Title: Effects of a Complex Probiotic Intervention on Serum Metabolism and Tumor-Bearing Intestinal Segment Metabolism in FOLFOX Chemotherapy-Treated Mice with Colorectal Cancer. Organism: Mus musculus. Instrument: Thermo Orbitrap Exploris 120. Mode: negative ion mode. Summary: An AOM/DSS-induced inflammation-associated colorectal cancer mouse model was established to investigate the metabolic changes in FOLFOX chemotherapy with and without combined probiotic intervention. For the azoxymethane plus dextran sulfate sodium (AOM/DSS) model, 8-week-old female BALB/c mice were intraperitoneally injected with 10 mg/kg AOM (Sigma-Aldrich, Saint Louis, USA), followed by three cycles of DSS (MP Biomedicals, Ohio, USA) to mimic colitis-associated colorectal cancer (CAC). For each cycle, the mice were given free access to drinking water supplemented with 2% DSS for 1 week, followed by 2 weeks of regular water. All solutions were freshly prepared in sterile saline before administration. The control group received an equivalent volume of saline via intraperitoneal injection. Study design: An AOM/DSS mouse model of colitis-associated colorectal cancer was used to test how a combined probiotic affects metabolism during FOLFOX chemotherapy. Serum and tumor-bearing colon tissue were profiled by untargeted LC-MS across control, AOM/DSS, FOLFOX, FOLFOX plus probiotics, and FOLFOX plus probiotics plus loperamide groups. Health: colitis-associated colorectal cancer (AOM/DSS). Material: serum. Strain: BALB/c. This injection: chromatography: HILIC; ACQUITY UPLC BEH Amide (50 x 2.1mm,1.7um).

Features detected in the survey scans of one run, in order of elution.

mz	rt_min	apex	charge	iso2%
143.034	4.14	6.2e4	-	-
162.048	4.14	6.0e4	-	-
147.946	4.14	5.9e4	-	-
171.910	4.14	5.6e4	-	-
267.232	4.14	5.6e4	-	-
256.960	4.14	5.4e4	-	-
75.008	4.14	4.4e4	-	-
115.040	4.14	4.1e4	-	-
307.263	4.14	3.4e4	-	-
203.022	4.14	2.8e4	-	-
116.035	4.14	2.6e4	-	-
134.047	4.14	2.6e4	-	-
143.071	4.14	2.4e4	-	-
149.944	4.14	2.4e4	-	-
329.248	4.14	2.3e4	-	-
88.988	4.15	1.6e6	1	-
133.014	4.15	1.4e6	-	-
304.981	4.15	4.6e5	-	-
330.891	4.15	4.5e5	-	-
314.859	4.15	2.4e5	-	-
158.993	4.15	2.4e5	-	-
274.103	4.15	2.2e5	-	-
207.014	4.15	1.4e5	-	-
358.838	4.15	1.4e5	-	-
94.980	4.15	1.1e5	-	-
238.890	4.15	1.0e5	-	-
478.789	4.15	9.7e4	-	-
298.916	4.15	8.3e4	-	-
494.763	4.15	8.1e4	-	-
131.034	4.15	8.0e4	-	-
218.944	4.15	6.9e4	-	-
372.070	4.15	6.6e4	-	-
122.024	4.15	4.7e4	-	-
112.040	4.15	3.0e4	-	-
99.008	4.15	2.9e4	-	-
199.133	4.15	2.6e4	-	-
146.024	4.15	2.5e4	-	-
368.975	4.15	2.0e4	-	-
348.915	4.17	7.6e5	1	8
269.942	4.17	7.3e5	-	-
